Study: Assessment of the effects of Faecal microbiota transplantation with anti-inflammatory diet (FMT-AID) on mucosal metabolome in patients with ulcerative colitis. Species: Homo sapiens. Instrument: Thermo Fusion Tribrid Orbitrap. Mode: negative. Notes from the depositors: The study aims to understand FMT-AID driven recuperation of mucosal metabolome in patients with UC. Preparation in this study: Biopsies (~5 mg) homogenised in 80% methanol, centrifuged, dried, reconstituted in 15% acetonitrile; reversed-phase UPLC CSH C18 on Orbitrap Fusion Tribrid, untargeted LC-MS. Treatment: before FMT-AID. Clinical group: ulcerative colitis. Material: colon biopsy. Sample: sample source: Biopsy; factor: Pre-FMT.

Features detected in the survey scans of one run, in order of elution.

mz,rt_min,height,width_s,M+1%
267.0440,8.28,4.8e4,94,-
655.3678,8.28,2.8e4,7,-
185.0011,8.28,2.1e4,7,-
204.9566,8.28,1.7e4,124,-
273.1248,8.28,1.7e4,12,-
302.0673,8.28,1.4e4,32,-
166.0145,8.28,1.0e4,20,-
259.0102,8.28,7.4e3,11,-
203.0866,8.28,5.4e3,16,-
189.1132,8.31,5.5e4,14,-
241.1083,8.31,3.1e4,12,-
319.1301,8.31,2.9e4,11,-
238.0722,8.31,1.7e4,12,-
254.0673,8.31,1.2e4,9,-
183.0047,8.31,1.2e4,27,-
203.4988,8.31,1.2e4,92,-
130.9288,8.31,1.0e4,87,-
100.9444,8.31,6.8e3,11,-
252.0387,8.31,6.4e3,16,-
359.1349,8.34,8.6e4,7,-
589.3036,8.34,5.8e4,5,-
224.0024,8.34,3.6e4,107,-
150.0018,8.34,3.6e4,64,-
313.1295,8.34,3.6e4,9,-
349.1061,8.34,2.1e4,7,-
234.0773,8.34,1.6e4,16,-
149.0607,8.34,1.3e4,9,-
152.0828,8.34,1.1e4,444,-
164.0433,8.34,7.4e3,9,-
246.0625,8.34,7.4e3,16,-
229.8744,8.34,6.4e3,11,-
197.0819,8.37,3.4e4,14,-
231.1239,8.37,2.9e4,12,-
515.2183,8.37,2.0e4,7,-
153.0920,8.37,1.1e4,9,-
287.1502,8.37,1.1e4,16,-
205.0871,8.37,8.4e3,36,-
355.1037,8.40,5.0e4,20,19
277.0672,8.40,4.9e4,7,-
271.0502,8.40,4.8e4,7,-
125.0970,8.40,3.6e4,7,-
339.0376,8.40,2.2e4,7,-
287.0229,8.40,1.7e4,7,-
138.0276,8.40,1.6e4,43,-
337.1230,8.40,1.3e4,7,-
259.1189,8.40,1.1e4,12,-
93.0344,8.40,7.4e3,20,-
237.1133,8.43,2.6e4,11,-
618.2392,8.43,1.7e4,23,-
248.0726,8.43,7.5e3,27,-
169.0506,8.43,7.1e3,20,-
171.1026,8.46,7.2e4,11,-
90.9938,8.46,4.4e4,25,-
243.1239,8.46,4.3e4,12,-
452.1500,8.46,3.8e4,12,-
213.0745,8.46,2.7e4,9,-
381.1072,8.46,2.5e4,7,-
365.1818,8.46,2.1e4,11,-
352.1768,8.46,2.1e4,7,-
814.3847,8.46,2.0e4,12,-
89.0150,8.46,9.5e3,30,-
271.1554,8.46,7.9e3,11,-
211.0976,8.48,4.1e4,14,-
331.1301,8.48,2.5e4,16,-
255.1140,8.48,1.9e4,14,-
289.1295,8.48,1.6e4,9,-
295.1190,8.48,1.5e4,16,-
89.0257,8.48,8.7e3,28,-
301.1658,8.48,8.1e3,11,-
375.1664,8.48,8.1e3,7,-
431.0988,8.48,7.2e3,16,-
130.9602,8.48,6.5e3,23,-
174.9811,8.48,6.5e3,57,-
222.0021,8.48,6.4e3,11,-
91.0129,8.51,4.7e4,21,-
772.3378,8.51,4.1e4,23,35
266.0362,8.51,3.0e4,110,-
322.1145,8.51,3.0e4,210,-
245.1396,8.51,2.6e4,11,-
479.1560,8.51,2.5e4,9,-
252.0879,8.51,1.9e4,12,-
285.1709,8.51,1.5e4,23,-
243.0334,8.51,1.4e4,107,-
239.0927,8.51,1.2e4,32,-
299.9244,8.51,8.6e3,181,-
211.9181,8.51,7.6e3,41,-
205.0119,8.51,7.4e3,18,-
333.1459,8.51,7.0e3,7,-
100.9445,8.51,6.1e3,18,-
162.0560,8.54,3.6e4,9,-
375.1200,8.54,1.8e4,12,-
267.5458,8.54,1.5e4,100,-
200.1293,8.54,1.1e4,9,-
368.8898,8.54,1.0e4,85,-
179.0713,8.54,9.6e3,46,-
176.9520,8.54,7.3e3,25,-
185.0819,8.57,4.5e4,32,-
195.9875,8.57,3.8e4,60,-
617.7374,8.57,2.3e4,20,-
294.9539,8.57,1.8e4,126,-
255.1240,8.57,1.8e4,21,-
406.0683,8.57,1.3e4,59,-
268.9548,8.57,9.9e3,52,-
171.9469,8.57,9.0e3,34,-
141.0920,8.57,7.7e3,11,-
200.9864,8.57,7.5e3,55,-
255.0872,8.57,7.0e3,14,-
214.1449,8.60,8.6e4,7,-
258.9160,8.60,3.0e4,64,-
360.2394,8.60,1.3e4,7,-
253.9189,8.60,1.2e4,151,-
167.0713,8.60,1.1e4,62,-
102.9486,8.60,9.7e3,68,-
116.9312,8.60,9.2e3,20,-
187.0612,8.60,8.9e3,53,-
409.0874,8.60,6.9e3,14,-
327.9213,8.60,6.7e3,16,-
281.1033,8.60,5.5e3,16,-
199.0976,8.63,7.0e4,11,-
173.1183,8.63,6.4e4,9,-
155.0713,8.63,2.3e4,18,-
514.8935,8.63,2.0e4,75,-
273.1346,8.63,1.8e4,27,-
716.3632,8.63,1.8e4,7,-
130.9288,8.63,1.2e4,25,-
576.8642,8.63,1.0e4,57,-
341.1244,8.63,9.8e3,34,-
90.9968,8.63,8.2e3,20,-
266.5379,8.63,8.0e3,23,-
324.8825,8.63,7.4e3,21,-
153.0556,8.63,7.1e3,23,-
319.1665,8.66,2.7e4,20,-
244.9716,8.66,1.8e4,119,-
102.9333,8.66,1.7e4,169,-
266.0180,8.66,1.5e4,105,-
183.0299,8.66,1.5e4,128,-
317.0780,8.66,1.3e4,48,-
458.8618,8.66,1.3e4,60,-
461.1455,8.66,1.2e4,12,-
218.9635,8.66,7.8e3,52,-
152.0352,8.69,6.3e4,28,-
554.2545,8.69,3.3e4,7,-
189.9315,8.69,2.2e4,322,-
231.0515,8.69,2.1e4,107,-
313.1146,8.69,2.0e4,7,-
277.1084,8.69,1.6e4,12,-
329.1145,8.69,1.1e4,12,-
71.0136,8.69,8.1e3,18,-
251.1290,8.69,7.0e3,12,-
208.9216,8.69,6.7e3,18,-
134.0610,8.72,4.3e4,16,-
258.1713,8.72,3.2e4,7,-
154.9740,8.72,2.6e4,123,-
680.1942,8.72,2.3e4,11,-
197.0431,8.72,1.9e4,126,-
241.1084,8.72,1.9e4,16,-
283.1189,8.72,1.6e4,16,-
160.9766,8.72,1.4e4,137,-
515.1176,8.72,1.4e4,9,-
246.0384,8.72,1.3e4,11,-
397.0615,8.72,1.0e4,12,-
323.1249,8.72,7.5e3,18,-
172.9914,8.75,2.4e4,103,-
314.1230,8.75,1.6e4,9,-
232.9319,8.75,1.5e4,105,-
278.9694,8.75,1.3e4,62,-
207.9676,8.75,1.0e4,37,-
223.9825,8.75,9.0e3,37,-
109.0293,8.75,8.2e3,197,-
159.9792,8.75,7.6e3,36,-
765.1934,8.75,7.3e3,12,-
163.0400,8.78,6.9e4,112,12
202.9970,8.78,4.6e4,112,-
171.0121,8.78,1.9e4,103,-
207.0663,8.78,1.4e4,59,-
343.2128,8.78,1.3e4,34,-
187.0400,8.78,1.1e4,9,-
180.8996,8.78,1.1e4,64,-
255.0334,8.78,9.9e3,92,-
181.0870,8.78,9.6e3,37,-
415.1401,8.78,9.0e3,12,-
520.9106,8.78,8.4e3,23,-
223.0955,8.81,6.3e4,9,-
405.1921,8.81,3.8e4,7,-
253.1447,8.81,3.3e4,9,-
289.1559,8.81,2.2e4,9,-
243.9470,8.81,1.5e4,292,-
183.1026,8.81,1.3e4,71,-
125.0355,8.81,1.2e4,371,-
257.0492,8.81,8.5e3,30,-
257.9191,8.81,7.7e3,23,-
259.0101,8.81,6.7e3,14,-
140.9860,8.84,6.6e4,233,-
90.9940,8.84,4.6e4,53,-
146.9385,8.84,4.2e4,105,-
408.0839,8.84,2.8e4,64,-
722.1686,8.84,2.7e4,9,-
257.1661,8.84,2.2e4,9,-
185.0383,8.84,2.1e4,85,-
246.0750,8.84,2.0e4,68,-
238.9318,8.84,1.8e4,64,-
379.1877,8.84,1.4e4,7,-
265.1084,8.84,1.2e4,12,-
258.0205,8.84,1.0e4,123,-
464.8787,8.84,8.2e3,43,-
213.1133,8.87,3.3e4,20,-
445.1507,8.87,2.1e4,12,-
299.9193,8.87,1.6e4,55,-
233.0573,8.87,1.5e4,117,-
203.5382,8.87,9.0e3,18,-
243.1603,8.87,8.7e3,16,-
89.0151,8.87,8.3e3,21,-
196.9219,8.87,7.3e3,9,-
779.1720,8.87,7.1e3,11,-
248.9805,8.90,9.0e4,12,-
708.1895,8.90,4.8e4,16,49
91.0127,8.90,4.3e4,30,-
541.2659,8.90,1.6e4,9,-
251.0309,8.90,9.1e3,64,-
314.1141,8.93,9.4e4,7,-
330.1048,8.93,8.7e4,7,-
223.0977,8.93,5.5e4,11,-
268.1087,8.93,5.5e4,7,-
378.2036,8.93,5.4e4,7,-
239.1290,8.93,4.0e4,11,-
429.2132,8.93,1.8e4,7,-
302.1975,8.93,1.6e4,11,-
218.9723,8.93,1.2e4,71,-
345.2285,8.93,8.5e3,11,-
385.1870,8.96,7.8e4,7,-
146.9232,8.96,5.0e4,172,-
339.1814,8.96,4.9e4,7,-
470.2220,8.96,4.3e4,12,-
407.2077,8.96,4.0e4,7,-
240.0515,8.96,2.7e4,12,-
148.9187,8.96,2.3e4,169,-
257.1396,8.96,2.2e4,37,-
329.1907,8.96,2.1e4,7,-
259.1817,8.96,1.4e4,9,-
255.1603,8.96,1.2e4,32,-
116.9147,8.96,7.2e3,18,-
365.1971,8.99,5.8e4,7,-
648.1682,8.99,2.5e4,7,-
469.2458,8.99,2.4e4,7,-
283.1553,8.99,2.3e4,23,-
283.1043,8.99,1.5e4,7,-
678.1423,8.99,1.3e4,12,-
145.9416,8.99,9.6e3,82,-
413.2183,8.99,7.9e3,12,-
104.9288,8.99,7.3e3,9,-
98.0246,8.99,7.3e3,18,-
136.0402,8.99,6.9e3,14,-
166.0509,9.02,4.7e4,12,-
477.1404,9.02,3.9e4,9,-
450.2070,9.02,3.8e4,7,-
287.1502,9.02,2.2e4,12,-
232.9928,9.02,1.7e4,55,-
390.8745,9.02,1.4e4,80,-
309.1746,9.02,1.2e4,14,-
341.1609,9.02,1.1e4,16,-
256.0088,9.02,8.5e3,23,-
301.2022,9.02,6.7e3,23,-
431.1349,9.05,6.1e4,9,-
253.1083,9.05,5.0e4,9,-
341.1145,9.05,4.7e4,12,-
384.9355,9.05,3.5e4,52,-
272.1870,9.05,3.4e4,7,-
483.2344,9.05,3.1e4,12,-
209.0820,9.05,3.1e4,9,-
479.1560,9.05,3.0e4,11,-
255.0412,9.05,2.2e4,9,-
112.9990,9.05,1.3e4,37,-
112.9877,9.05,1.1e4,27,-
311.0810,9.08,8.4e4,5,-
504.1810,9.08,7.5e4,7,29
286.1298,9.08,4.1e4,7,-
446.9060,9.08,3.5e4,89,-
408.2069,9.08,3.3e4,11,-
351.2179,9.08,3.3e4,7,-
435.2251,9.08,3.2e4,7,-
326.9035,9.08,1.9e4,52,-
213.0153,9.08,1.8e4,39,-
247.0726,9.08,1.0e4,7,-
287.6119,9.08,1.0e4,44,-
582.8809,9.08,7.5e3,23,-
266.9193,9.08,7.1e3,14,-
91.0041,9.11,6.5e4,7,-
662.1838,9.11,3.2e4,11,-
197.0202,9.11,2.9e4,9,-
401.0881,9.11,2.8e4,7,-
208.0616,9.11,2.5e4,9,-
322.8869,9.11,2.0e4,66,-
273.1709,9.11,1.6e4,18,-
375.2754,9.11,1.4e4,37,-
281.1760,9.11,1.3e4,7,-
260.9023,9.11,1.2e4,139,-
286.9700,9.11,9.1e3,43,-
100.9350,9.11,9.0e3,32,-
328.8896,9.11,8.2e3,39,-
169.0869,9.14,9.0e4,14,-
676.1631,9.14,6.3e4,12,39
102.9566,9.14,6.1e4,316,-
194.9243,9.14,4.4e4,185,-
260.9164,9.14,4.1e4,73,-
235.0977,9.14,2.3e4,14,-
255.0163,9.14,2.2e4,55,-
396.8912,9.14,1.8e4,50,-
328.1622,9.14,1.3e4,14,-
100.9258,9.14,1.0e4,82,-
431.1713,9.17,9.2e4,5,-
378.9186,9.17,7.9e4,235,-
417.1557,9.17,7.5e4,14,20
289.0695,9.17,3.3e4,9,-
353.1967,9.17,3.1e4,9,-
362.1724,9.17,2.9e4,7,-
452.9230,9.17,2.2e4,48,-
255.0728,9.17,2.0e4,9,-
203.1289,9.17,1.8e4,16,-
261.9793,9.17,1.8e4,50,-
463.3025,9.17,1.7e4,30,-
330.8993,9.17,1.4e4,57,-
267.0877,9.17,1.4e4,20,-
84.9905,9.17,1.4e4,91,-
355.1677,9.17,1.2e4,11,-
512.2685,9.17,1.1e4,21,-
419.1844,9.20,9.0e4,7,-
316.9480,9.20,8.4e4,68,-
383.2077,9.20,5.2e4,7,-
291.1603,9.20,4.6e4,9,-
225.1497,9.20,3.9e4,7,-
328.9039,9.20,3.1e4,57,-
510.2532,9.20,3.0e4,32,-
198.9316,9.20,2.7e4,59,-
199.1340,9.20,2.5e4,11,-
237.1136,9.20,2.3e4,11,-
625.2619,9.20,2.2e4,12,-
185.1183,9.20,2.1e4,32,-
261.1498,9.20,1.7e4,12,-
262.9119,9.20,1.7e4,78,-
394.8910,9.20,1.6e4,50,-
306.9192,9.20,1.4e4,50,-
211.1340,9.20,1.4e4,18,-
68.9955,9.20,1.2e4,100,-
148.9389,9.20,1.1e4,165,-
365.1406,9.20,1.1e4,11,-
435.2516,9.20,1.1e4,14,-
404.0528,9.20,1.0e4,12,-
228.1242,9.20,1.0e4,27,-
325.1485,9.20,9.9e3,18,-
299.1866,9.20,9.5e3,28,-
267.1240,9.20,9.3e3,46,-
280.1039,9.20,9.1e3,62,-
111.0086,9.20,8.7e3,11,-
289.1059,9.23,7.6e4,7,-
357.0933,9.23,7.2e4,7,-
481.2995,9.23,7.2e4,28,29
535.3102,9.23,6.1e4,30,29
455.2478,9.23,4.5e4,28,29
538.3294,9.23,3.5e4,28,-
453.2319,9.23,3.4e4,23,-
471.2424,9.23,3.2e4,36,-
90.9947,9.23,2.5e4,14,-
226.9661,9.23,2.4e4,52,-
297.1708,9.23,2.0e4,11,-
371.2441,9.23,1.6e4,11,-
495.2794,9.23,1.5e4,25,-
259.1552,9.23,1.5e4,20,-
320.8865,9.23,1.5e4,73,-
344.1573,9.23,1.1e4,25,-
402.0370,9.23,1.0e4,12,-
642.3631,9.23,9.3e3,11,-
103.0035,9.23,9.1e3,20,-
310.1638,9.26,8.2e4,7,-
462.2992,9.26,6.8e4,30,-
411.2390,9.26,6.3e4,7,-
227.1290,9.26,5.5e4,12,-
423.2519,9.26,4.9e4,28,-
357.0619,9.26,3.3e4,9,-
297.1346,9.26,3.3e4,5,-
464.3148,9.26,3.1e4,36,-
267.1603,9.26,3.0e4,12,-
399.2026,9.26,2.8e4,9,-
437.2159,9.26,2.5e4,7,-
143.0712,9.26,2.1e4,92,-
221.1184,9.26,2.0e4,14,-
315.1351,9.26,1.7e4,9,-
736.1843,9.26,1.4e4,9,-
409.2235,9.26,1.2e4,36,-
507.3152,9.26,1.2e4,27,-
479.2477,9.26,1.0e4,14,-
117.9248,9.26,9.8e3,98,-
202.0722,9.26,9.5e3,18,-
437.2675,9.26,7.8e3,14,-
552.3086,9.26,7.7e3,18,-
453.1323,9.29,6.6e4,7,-
272.1869,9.29,5.4e4,7,-
294.1842,9.29,4.7e4,5,-
431.2288,9.29,3.8e4,7,-
690.1787,9.29,3.4e4,7,-
189.1285,9.29,3.1e4,7,-
